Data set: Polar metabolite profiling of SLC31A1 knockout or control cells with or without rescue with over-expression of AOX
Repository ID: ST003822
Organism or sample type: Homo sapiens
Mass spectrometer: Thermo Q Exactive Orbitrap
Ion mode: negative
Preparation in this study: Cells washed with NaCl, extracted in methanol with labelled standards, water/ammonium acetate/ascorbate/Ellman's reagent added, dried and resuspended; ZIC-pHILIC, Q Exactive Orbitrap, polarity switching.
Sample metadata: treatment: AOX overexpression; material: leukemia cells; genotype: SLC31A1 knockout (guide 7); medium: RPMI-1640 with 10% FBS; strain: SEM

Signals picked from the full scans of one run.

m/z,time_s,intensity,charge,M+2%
204.999,690,5.7e5,-,-
321.009,690,2.8e5,1,-
364.053,690,2.6e5,-,-
277.018,690,1.3e5,-,-
261.006,690,1.3e5,-,-
120.999,690,9.4e4,-,-
159.030,690,8.1e4,-,-
251.078,690,7.9e4,-,-
274.057,690,6.7e4,-,-
203.020,692,1.0e6,1,-
89.011,692,2.6e5,-,-
235.010,692,1.5e5,-,-
292.068,692,1.2e5,-,-
269.015,692,1.1e5,-,-
121.041,692,1.0e5,-,-
154.047,692,9.3e4,-,-
406.044,692,6.8e4,-,-
588.077,693,1.1e5,1,-
336.065,693,6.6e4,-,-
210.973,693,2.7e5,-,-
409.044,693,2.7e5,-,-
110.970,693,2.4e5,-,-
288.950,693,2.1e5,-,-
200.966,693,1.9e5,-,-
471.100,693,1.3e5,-,-
357.047,693,9.7e4,-,-
296.026,693,7.7e4,-,-
88.992,695,8.8e4,-,-
118.030,695,8.4e4,-,-
138.986,695,8.0e4,-,-
425.095,696,4.7e5,1,3
142.015,696,1.8e5,-,-
187.025,696,1.4e5,-,-
363.057,696,1.1e5,-,-
452.082,696,8.6e4,-,-
611.149,696,8.3e4,-,-
381.068,696,6.6e4,-,-
231.015,698,2.5e5,-,-
617.157,698,3.5e5,1,10
273.006,698,2.0e5,-,-
153.990,698,2.0e5,-,-
393.049,698,1.8e5,-,-
154.004,698,1.8e5,-,-
363.094,698,1.6e5,1,-
272.041,698,1.5e5,-,-
391.033,698,1.4e5,-,-
308.073,698,1.2e5,2,-
146.046,698,1.1e5,-,-
154.047,698,9.0e4,-,-
223.029,698,7.0e4,-,-
197.976,700,2.4e5,-,-
231.051,700,1.0e5,-,-
306.998,700,8.8e4,-,-
112.004,700,8.7e4,-,-
314.007,700,6.6e4,-,-
96.960,701,1.3e6,-,-
217.036,701,6.3e5,-,-
186.005,701,3.3e5,-,-
308.979,701,2.6e5,-,-
171.067,701,1.1e5,-,-
467.068,701,1.1e5,-,-
216.910,701,9.7e4,-,-
209.976,701,8.8e4,-,-
304.983,701,8.3e4,-,-
328.980,702,6.7e4,-,-
154.015,703,1.3e6,1,-
313.005,703,7.9e5,-,-
99.009,703,7.9e5,-,-
293.052,703,5.0e5,1,-
513.091,703,3.8e5,1,-
216.015,703,3.2e5,-,-
124.017,703,2.5e5,-,-
449.076,703,2.2e5,-,-
347.027,703,2.2e5,-,-
320.063,703,2.0e5,1,-
211.002,703,1.4e5,-,-
511.075,703,1.2e5,-,-
174.041,703,1.2e5,-,-
118.942,703,1.1e5,-,-
169.015,703,1.1e5,-,-
459.079,703,1.1e5,1,-
87.045,703,9.4e4,-,-
215.020,703,8.7e4,-,-
172.958,703,8.6e4,-,-
361.042,703,7.3e4,-,-
409.063,703,7.0e4,-,-
257.982,704,1.7e5,-,-
290.100,704,6.8e4,-,-
213.982,706,1.1e6,1,-
362.085,706,5.7e5,-,-
365.037,706,3.8e5,-,-
512.095,706,1.2e5,-,-
78.959,706,1.2e5,-,-
449.058,706,1.1e5,-,-
461.095,706,9.0e4,-,-
99.020,706,8.0e4,-,-
397.043,706,6.6e4,-,-
351.038,707,4.1e5,-,-
482.962,707,3.3e5,1,-
312.008,707,1.9e5,-,-
439.054,707,2.5e5,1,-
123.009,707,2.1e5,-,-
233.031,707,1.9e5,-,-
153.947,707,1.7e5,-,-
504.931,707,1.5e5,1,-
143.035,707,1.2e5,-,-
350.043,707,8.0e4,-,-
229.036,707,7.8e4,-,-
379.070,707,6.8e4,-,-
100.988,709,2.2e5,-,-
109.041,709,1.8e5,-,-
167.989,709,1.2e5,-,-
553.106,709,9.6e4,-,-
290.968,709,9.4e4,-,-
251.962,710,1.1e5,-,-
153.990,710,6.9e5,-,-
351.058,710,2.1e5,-,-
154.985,710,2.0e5,-,-
166.015,710,1.8e5,-,-
164.018,710,1.3e5,-,-
362.053,710,1.2e5,-,-
150.002,710,1.0e5,-,-
426.070,710,8.2e4,-,-
108.004,712,1.2e6,1,-
244.047,712,4.9e5,1,-
198.061,712,4.5e5,-,-
335.063,712,4.1e5,-,-
107.991,712,3.1e5,-,-
305.064,712,1.4e5,-,-
157.014,712,9.6e4,-,-
153.019,712,8.0e4,-,-
142.051,712,6.7e4,-,-
197.977,713,1.1e6,-,-
135.986,713,6.8e5,-,-
151.994,713,6.7e5,-,-
125.007,713,5.4e5,-,-
154.047,713,2.7e5,-,-
154.994,713,2.6e5,-,-
139.994,713,2.2e5,-,-
198.004,713,2.2e5,-,-
168.984,713,1.6e5,-,-
96.004,713,1.5e5,-,-
129.092,713,1.5e5,-,-
126.986,713,1.3e5,-,-
208.019,713,8.8e4,-,-
123.986,713,8.5e4,-,-
322.051,713,7.0e4,-,-
136.994,715,1.1e6,1,-
198.986,715,7.2e5,-,-
110.991,715,6.6e5,-,-
124.994,715,4.7e5,-,-
98.490,715,2.3e5,-,-
212.990,715,2.0e5,-,-
294.994,715,1.8e5,-,-
419.084,715,1.6e5,-,-
161.036,715,1.5e5,-,-
94.996,715,1.3e5,-,-
193.024,715,1.3e5,-,-
124.998,715,1.1e5,-,-
165.067,715,1.0e5,-,-
110.000,715,1.0e5,-,-
527.067,715,8.4e4,-,-
78.959,715,8.0e4,-,-
340.061,715,7.2e4,-,-
584.121,715,6.6e4,-,-
197.979,716,9.4e5,-,-
197.996,716,8.9e5,-,-
154.997,716,5.2e5,-,-
192.024,716,4.8e5,-,-
219.969,716,3.0e5,-,-
138.986,716,2.9e5,-,-
309.965,716,1.7e5,-,-
182.994,716,1.2e5,-,-
257.981,716,1.0e5,-,-
84.009,716,9.5e4,-,-
436.082,716,7.3e4,-,-
338.990,718,1.3e6,1,3
154.004,718,5.8e5,-,-
154.003,718,5.7e5,-,-
108.992,718,4.2e5,-,-
229.959,718,1.6e5,-,-
360.070,718,1.1e5,-,-
379.053,718,1.1e5,-,-
300.037,718,1.1e5,-,-
118.030,718,1.0e5,-,-
168.991,718,9.5e4,-,-
157.051,718,9.4e4,-,-
441.090,718,9.0e4,-,-
448.078,718,7.3e4,-,-
360.972,718,6.8e4,-,-
359.026,719,4.8e5,1,-
197.997,719,8.0e5,-,-
247.010,719,5.8e5,-,-
421.063,719,5.3e5,1,-
321.047,719,4.3e5,-,-
226.018,719,3.8e5,1,-
156.996,719,2.5e5,-,-
390.982,719,1.8e5,-,-
201.041,719,1.3e5,-,-
129.031,719,1.2e5,-,-
